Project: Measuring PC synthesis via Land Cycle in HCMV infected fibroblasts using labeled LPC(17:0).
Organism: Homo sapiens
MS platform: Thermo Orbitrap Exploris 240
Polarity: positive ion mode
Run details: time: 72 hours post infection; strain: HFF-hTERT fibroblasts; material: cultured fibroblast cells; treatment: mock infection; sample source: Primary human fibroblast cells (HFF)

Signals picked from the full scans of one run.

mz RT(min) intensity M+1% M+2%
780.689 8.67 8.8e4 - -
691.527 8.67 8.0e4 - -
710.716 8.67 6.4e4 - -
708.650 8.68 3.4e5 50 -
632.634 8.68 3.0e5 45 -
902.666 8.68 2.6e5 44 -
899.802 8.68 2.0e5 58 -
766.675 8.68 1.9e5 50 -
871.771 8.68 1.2e5 - -
742.692 8.68 1.0e5 - -
569.367 8.68 1.0e5 - -
650.645 8.68 1.0e5 - -
694.635 8.68 9.9e4 - -
957.826 8.68 7.6e4 - -
709.718 8.68 7.1e4 - -
659.501 8.69 1.1e5 - -
1085.752 8.69 7.3e4 - -
663.553 8.69 6.2e4 - -
730.614 8.70 8.9e5 62 17
735.734 8.70 7.4e5 66 14
656.599 8.70 7.0e5 46 14
603.535 8.70 6.3e5 46 -
698.255 8.70 4.3e5 62 55
761.730 8.70 2.3e5 73 -
680.619 8.70 2.1e5 47 -
721.719 8.70 1.9e5 49 -
660.612 8.70 1.6e5 37 -
852.647 8.70 1.5e5 - -
685.654 8.70 1.4e5 - -
804.703 8.70 1.3e5 - -
692.656 8.70 1.0e5 - -
761.622 8.70 8.8e4 - -
942.695 8.70 7.5e4 - -
792.670 8.70 6.5e4 - -
666.687 8.70 5.9e4 - -
892.679 8.71 6.8e5 66 -
680.703 8.71 3.6e5 50 -
850.667 8.71 3.4e5 - -
830.664 8.71 3.0e5 - -
600.556 8.71 1.6e5 56 -
652.672 8.71 1.4e5 - -
713.587 8.71 1.2e5 63 -
732.650 8.71 1.1e5 47 -
765.644 8.71 1.1e5 - -
615.580 8.71 1.0e5 - -
662.572 8.72 7.5e5 48 -
746.666 8.72 5.4e5 46 -
565.519 8.72 3.7e5 41 -
605.512 8.72 2.4e5 54 -
939.835 8.72 2.1e5 59 -
621.561 8.72 1.5e5 - -
800.735 8.72 8.1e4 - -
409.162 8.72 8.1e4 - -
788.648 8.72 6.7e4 - -
1041.645 8.72 6.7e4 - -
667.527 8.73 3.8e5 39 -
684.650 8.73 3.4e5 - -
721.595 8.73 1.8e5 - -
820.702 8.73 1.3e5 73 -
442.296 8.73 7.3e4 - -
846.681 8.73 6.0e4 - -
784.622 8.74 5.5e5 56 18
826.668 8.74 4.6e5 - -
806.603 8.74 2.4e5 49 -
973.657 8.74 2.2e5 64 -
851.671 8.74 2.2e5 - -
808.667 8.74 1.7e5 43 -
831.667 8.74 1.7e5 48 -
881.683 8.74 1.1e5 - -
828.584 8.74 9.5e4 - -
892.760 8.74 9.2e4 - -
1035.628 8.74 7.4e4 - -
548.358 8.74 6.5e4 - -
789.548 8.74 6.3e4 - -
405.210 8.74 6.3e4 - -
836.669 8.75 1.5e5 - -
900.656 8.75 1.4e5 - -
872.178 8.75 9.5e4 - -
838.184 8.76 2.9e5 - -
427.327 8.76 1.5e5 41 -
773.750 8.76 1.1e5 - -
503.356 8.76 8.5e4 - -
630.556 8.76 6.4e4 - -
922.660 8.77 2.1e5 60 -
672.629 8.77 1.8e5 57 -
895.642 8.77 1.8e5 78 -
654.619 8.77 1.2e5 - -
967.640 8.77 1.2e5 64 -
694.611 8.77 8.7e4 - -
521.367 8.77 7.5e4 - -
906.172 8.77 6.4e4 - -
905.669 8.78 7.6e5 52 14
827.671 8.78 2.1e5 - -
853.654 8.78 1.5e5 - -
1002.780 8.78 1.4e5 76 -
1024.763 8.78 1.2e5 67 -
548.504 8.78 9.8e4 - -
935.651 8.78 8.5e4 - -
655.622 8.78 8.4e4 - -
610.410 8.78 7.2e4 - -
424.218 8.78 6.6e4 - -
355.070 8.78 6.6e4 - -
963.628 8.78 6.2e4 - -
706.613 8.79 3.8e5 54 -
918.695 8.79 2.7e5 72 -
899.653 8.79 2.4e5 - -
857.682 8.79 1.8e5 33 -
689.590 8.79 1.6e5 39 -
790.709 8.79 1.5e5 - -
874.654 8.79 1.5e5 - -
772.683 8.79 9.8e4 50 -
650.572 8.79 9.1e4 - -
734.667 8.79 7.9e4 - -
278.245 8.79 7.8e4 - -
632.597 8.79 6.3e4 - -
626.572 8.80 2.0e5 36 -
631.527 8.80 1.5e5 39 -
688.588 8.80 1.4e5 - -
522.524 8.80 1.0e5 - -
613.182 8.80 8.4e4 - -
851.192 8.80 8.0e4 - -
425.174 8.80 7.2e4 - -
863.698 8.81 7.8e5 50 13
836.698 8.81 3.0e5 - -
710.666 8.81 1.5e5 59 -
693.543 8.81 8.4e4 - -
447.347 8.81 6.1e4 - -
802.633 8.83 7.4e5 53 14
814.715 8.83 2.9e5 - -
740.639 8.83 1.9e5 52 -
660.631 8.83 1.7e5 53 -
844.724 8.83 1.7e5 - -
931.685 8.83 1.1e5 74 -
643.622 8.83 7.8e4 - -
875.657 8.83 7.7e4 - -
531.272 8.83 7.2e4 - -
856.679 8.84 3.1e5 - -
824.614 8.84 2.8e5 53 -
776.653 8.84 2.3e5 65 -
591.535 8.84 8.2e4 - -
631.613 8.84 7.6e4 - -
846.594 8.84 7.4e4 69 -
685.436 8.84 6.5e4 - -
800.734 8.85 5.1e5 52 13
834.637 8.85 1.5e5 62 -
856.620 8.85 6.5e4 - -
721.596 8.86 7.6e5 44 13
749.729 8.86 3.0e5 47 -
681.603 8.86 3.0e5 66 -
658.611 8.86 7.1e4 - -
1121.729 8.86 6.1e4 - -
716.640 8.87 5.2e5 45 14
636.629 8.87 2.4e5 42 -
709.718 8.87 2.2e5 47 -
660.570 8.87 9.2e4 - -
786.718 8.87 7.8e4 - -
666.651 8.87 7.0e4 - -
850.630 8.88 3.6e5 64 -
586.592 8.88 1.2e5 - -
872.608 8.88 1.2e5 69 -
575.501 8.88 9.6e4 - -
832.620 8.88 7.5e4 - -
1037.635 8.88 6.7e4 - -
828.648 8.89 9.4e5 58 -
826.713 8.89 1.6e5 - -
848.696 8.89 1.5e5 66 -
625.541 8.89 1.2e5 50 -
732.629 8.89 1.2e5 - -
733.632 8.89 9.2e4 - -
684.614 8.90 7.9e5 48 -
715.509 8.90 1.3e5 - -
811.640 8.90 9.4e4 - -
652.588 8.90 7.1e4 - -
1038.639 8.90 7.1e4 - -
577.517 8.91 2.0e5 49 -
555.535 8.91 1.9e5 - -
663.495 8.91 1.9e5 43 -
669.577 8.91 1.7e5 - -
656.654 8.91 9.5e4 - -
724.646 8.91 6.6e4 - -
868.604 8.91 6.1e4 - -
481.425 8.92 7.5e5 35 -
692.666 8.92 3.8e5 49 -
738.599 8.92 3.0e5 41 -
1295.144 8.92 2.5e5 91 -
537.523 8.92 2.1e5 35 -
714.619 8.92 1.3e5 - -
944.711 8.92 1.1e5 75 -
807.772 8.92 6.3e4 - -
654.639 8.92 6.2e4 - -
674.625 8.93 9.5e5 43 12
894.694 8.93 7.4e5 65 -
1318.232 8.93 6.7e5 101 53
802.668 8.93 6.5e5 49 -
612.608 8.93 5.2e5 40 -
774.749 8.93 3.7e5 - -
707.703 8.93 3.6e5 - -
686.585 8.93 3.2e5 51 -
708.706 8.93 3.0e5 - -
1296.251 8.93 2.7e5 101 56
